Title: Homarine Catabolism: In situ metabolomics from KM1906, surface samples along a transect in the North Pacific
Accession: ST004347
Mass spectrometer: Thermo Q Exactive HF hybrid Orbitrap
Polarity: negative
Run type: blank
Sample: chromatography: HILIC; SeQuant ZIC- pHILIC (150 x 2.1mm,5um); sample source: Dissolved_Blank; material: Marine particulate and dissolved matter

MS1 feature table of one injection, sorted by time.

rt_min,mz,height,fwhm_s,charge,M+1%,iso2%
19.00,164.046,1.8e5,10,-,-,-
19.00,152.046,1.7e5,49,-,-,-
19.00,172.062,1.5e5,14,-,-,-
19.00,116.024,1.5e5,33,-,-,-
19.00,144.056,1.4e5,29,-,-,-
19.00,178.061,1.3e5,7,-,-,-
19.00,135.055,1.2e5,13,-,-,-
19.00,67.029,1.1e5,66,-,-,-
19.00,135.030,1.1e5,12,-,-,-
19.00,139.050,1.1e5,30,-,-,-
19.00,138.030,1.1e5,8,-,-,-
19.00,133.059,1.0e5,21,-,-,-
19.00,191.057,1.0e5,20,-,-,-
19.00,204.089,9.8e4,9,-,-,-
19.00,193.073,9.8e4,16,-,-,-
19.00,76.003,9.2e4,7,-,-,-
19.00,94.004,8.9e4,6,-,-,-
19.00,205.073,8.7e4,7,-,-,-
19.00,151.062,7.6e4,8,-,-,-
19.00,112.039,7.6e4,23,-,-,-
19.00,174.067,7.4e4,6,-,-,-
19.00,203.093,7.3e4,18,-,-,-
19.00,128.034,5.0e4,7,-,-,-
19.00,135.019,5.0e4,14,-,-,-
19.01,237.124,8.6e4,11,-,-,-
19.01,256.236,8.2e4,14,-,-,-
19.01,169.086,4.0e4,5,-,-,-
19.03,72.992,6.2e4,8,-,-,-
19.03,149.035,5.0e4,7,-,-,-
19.04,380.862,6.3e4,9,-,-,-
19.04,112.998,6.3e4,20,-,-,-
19.06,110.024,6.7e4,14,-,-,-
19.07,95.024,2.8e5,6,-,-,-
19.07,76.987,1.2e5,15,-,-,-
19.07,216.089,1.1e5,23,-,-,-
19.11,107.043,2.8e5,8,-,-,-
19.11,228.089,7.3e4,5,-,-,-
19.11,116.079,6.1e4,24,-,-,-
19.12,212.016,1.2e5,11,-,-,-
19.14,212.235,2.2e5,28,-,-,-
19.15,77.968,4.6e4,7,-,-,-
19.15,124.041,4.4e4,16,-,-,-
19.17,113.023,5.4e4,13,-,-,-
19.17,107.037,5.3e4,10,-,-,-
19.18,61.027,5.5e4,12,-,-,-
19.18,88.003,4.3e4,7,-,-,-
19.22,61.037,7.3e4,23,-,-,-
19.22,87.019,4.7e4,10,-,-,-
19.23,135.030,6.2e4,5,-,-,-
19.23,170.027,5.7e4,6,-,-,-
19.23,62.021,3.9e4,8,-,-,-
19.25,107.024,2.7e5,5,-,-,-
19.25,81.045,2.6e5,6,-,-,-
19.25,82.040,2.0e5,4,-,-,-
19.25,108.019,1.9e5,5,-,-,-
19.25,177.078,1.5e5,7,-,-,-
19.25,67.029,1.2e5,9,-,-,-
19.25,110.043,9.9e4,35,-,-,-
19.25,61.116,9.5e4,7,-,-,-
19.25,139.050,8.4e4,6,-,-,-
19.25,256.236,6.3e4,7,-,-,-
19.25,335.902,5.8e4,6,-,-,-
19.26,65.997,2.4e5,6,-,-,-
19.26,123.019,1.2e5,69,-,-,-
19.26,164.082,9.5e4,19,-,-,-
19.26,100.039,7.7e4,101,-,-,-
19.28,215.082,7.1e4,8,-,-,-
19.28,420.855,6.5e4,6,-,-,-
19.28,184.937,6.1e4,7,-,-,-
19.28,235.121,5.6e4,12,-,-,-
19.28,328.925,5.5e4,9,-,-,-
19.31,117.091,1.1e5,48,-,-,-
19.31,436.858,7.7e4,19,-,-,-
19.31,157.086,6.6e4,7,-,-,-
19.31,183.102,5.9e4,28,-,-,-
19.31,257.925,5.8e4,11,-,-,-
19.32,212.240,1.8e5,8,-,-,-
19.32,212.017,1.3e5,76,-,-,-
19.32,109.941,4.6e4,6,-,-,-
19.34,198.078,1.5e5,11,-,-,-
19.34,129.030,8.0e4,35,-,-,-
19.34,406.903,7.8e4,14,-,-,-
19.34,119.060,7.3e4,12,-,-,-
19.34,191.093,6.3e4,19,-,-,-
19.35,212.235,2.6e5,12,-,-,-
19.37,134.071,1.4e5,28,-,-,-
19.37,100.003,4.9e4,6,-,-,-
19.39,123.055,3.2e5,8,-,-,-
19.39,212.133,1.4e5,37,-,-,-
19.39,211.786,7.9e4,7,-,-,-
19.39,283.629,7.5e4,49,-,-,-
19.39,74.992,6.8e4,20,-,-,-
19.39,244.906,6.0e4,17,-,-,-
19.39,63.961,5.3e4,12,-,-,-
19.40,66.009,2.7e5,7,-,-,-
19.40,121.040,2.4e5,6,-,-,-
19.40,111.055,2.3e5,6,-,-,-
19.40,149.046,2.3e5,7,-,-,-
19.40,111.019,2.1e5,7,-,-,-
19.40,147.067,2.0e5,7,-,-,-
